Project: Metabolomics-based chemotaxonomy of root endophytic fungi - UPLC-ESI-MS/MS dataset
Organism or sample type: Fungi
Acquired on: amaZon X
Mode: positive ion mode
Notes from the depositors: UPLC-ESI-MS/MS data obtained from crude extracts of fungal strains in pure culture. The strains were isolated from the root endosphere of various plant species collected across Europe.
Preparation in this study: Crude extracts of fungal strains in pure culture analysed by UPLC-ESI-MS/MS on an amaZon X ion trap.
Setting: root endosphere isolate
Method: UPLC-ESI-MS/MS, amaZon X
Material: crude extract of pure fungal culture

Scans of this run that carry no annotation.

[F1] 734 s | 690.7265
strong (>30%): 577.246 350.168 364.174 578.244
medium (5-30%): 463.236 351.179 232.123 477.273 365.217 464.271

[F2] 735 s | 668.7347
strong (>30%): 210.146 555.274 228.148 196.132
medium (5-30%): 214.136 441.230 640.351 556.238 211.149 455.300

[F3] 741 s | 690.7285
strong (>30%): 577.260 350.169 364.215
medium (5-30%): 463.251 578.274 351.163 232.115 477.231 365.189 464.243

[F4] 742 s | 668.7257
strong (>30%): 210.102 228.144 555.283
medium (5-30%): 196.136 214.156 441.254 640.341 395.240 455.286 377.251

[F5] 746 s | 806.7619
strong (>30%): 645.243 384.166 646.254 545.216
medium (5-30%): 385.164 725.483 266.112 546.226 435.303 726.425

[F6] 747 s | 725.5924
strong (>30%): 435.284 453.263
medium (5-30%): 436.331 454.283 707.555 417.284 423.342 405.262 695.368 313.227

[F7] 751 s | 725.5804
strong (>30%): 435.308 453.281
medium (5-30%): 436.290 417.278 707.310 454.309 423.286 405.240 708.275 399.347

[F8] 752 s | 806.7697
strong (>30%): 645.280 384.151 545.212
medium (5-30%): 646.219 385.154 725.418 266.125 546.212 435.312 707.464

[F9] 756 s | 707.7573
strong (>30%): 435.287 689.395 417.319
medium (5-30%): 690.427 436.274 453.286 418.301 405.241 399.363 587.295

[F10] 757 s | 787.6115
strong (>30%): 435.279 707.398
medium (5-30%): 453.285 436.297 417.270 689.406 409.317 708.390 671.439 405.338

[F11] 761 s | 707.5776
strong (>30%): 705.367 592.295 435.298 689.403 417.288 365.211 364.164
medium (5-30%): 478.262 593.295 690.341

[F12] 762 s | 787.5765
strong (>30%): 435.296 707.378
medium (5-30%): 453.274 689.492 417.293 436.309 409.266 708.398 706.981 405.316

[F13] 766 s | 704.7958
strong (>30%): 364.197 591.274 477.253
medium (5-30%): 592.263 365.169 232.086 382.188 478.240 593.273
weak (<5%): 366.185

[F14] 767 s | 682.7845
strong (>30%): 210.136 228.118
medium (5-30%): 569.279 455.235 654.372 211.142 570.243 456.231
weak (<5%): 229.154 200.124

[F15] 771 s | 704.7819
strong (>30%): 364.174 591.287 477.251
medium (5-30%): 592.277 365.172 232.115 478.234 366.287
weak (<5%): 382.200 250.163

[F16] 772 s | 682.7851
strong (>30%): 210.119 228.122 569.260
medium (5-30%): 455.211 654.309 570.301 229.213 211.048 456.181
weak (<5%): 653.809

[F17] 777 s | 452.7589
strong (>30%): 312.343
medium (5-30%): 313.352 411.171 325.144 309.117 172.193 435.354 295.156
weak (<5%): 184.234 413.211

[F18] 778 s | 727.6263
strong (>30%): 682.356
medium (5-30%): 683.372 210.127 435.275 453.276 436.297 455.256 569.345
weak (<5%): 454.340 228.127

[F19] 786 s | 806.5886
strong (>30%): 645.260 384.171 545.201
medium (5-30%): 646.233 385.161 266.124 546.215 402.158 284.131 647.234

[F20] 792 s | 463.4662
strong (>30%): 355.166
medium (5-30%): 356.226 445.285 377.118 444.280 337.263 357.259 319.147 447.255 175.105

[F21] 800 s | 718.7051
strong (>30%): 364.199 605.285 378.190 591.308
medium (5-30%): 606.290 491.293 232.101 365.191 477.241 592.262

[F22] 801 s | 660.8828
strong (>30%): 380.305 381.311
medium (5-30%): 543.307 300.996 336.173 384.213
weak (<5%): 549.193 619.325 351.165 531.350

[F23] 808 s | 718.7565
strong (>30%): 605.328 364.217 378.206 591.286
medium (5-30%): 606.301 491.263 365.224 477.246 575.465 232.150

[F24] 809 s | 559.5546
strong (>30%): 439.330 479.277
medium (5-30%): 480.235 440.240 541.229 542.158 540.245 459.178 525.359 529.037

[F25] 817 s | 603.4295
strong (>30%): 483.350
medium (5-30%): 523.357 484.327 524.397
weak (<5%): 485.261 439.351 563.071 499.285 560.963 239.062

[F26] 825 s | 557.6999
strong (>30%): 378.269 439.364 378.706 556.172 511.148 379.217
medium (5-30%): 371.199 519.385 516.131 496.927

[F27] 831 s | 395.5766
strong (>30%): 311.213 377.272 269.186 293.202
medium (5-30%): 378.277 251.202 307.194 312.216 325.254 283.225

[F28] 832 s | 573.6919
strong (>30%): 455.294 556.421 456.298
medium (5-30%): 448.096 554.327 555.162 538.341 527.126 393.141 555.462

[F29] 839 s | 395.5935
strong (>30%): 311.172 377.300 293.175 269.170
medium (5-30%): 378.264 325.191 251.097 307.197 270.187 312.146

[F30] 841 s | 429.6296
strong (>30%): 411.253 393.285
medium (5-30%): 311.295 412.276 305.187 313.155 269.067 329.251 394.325 239.147
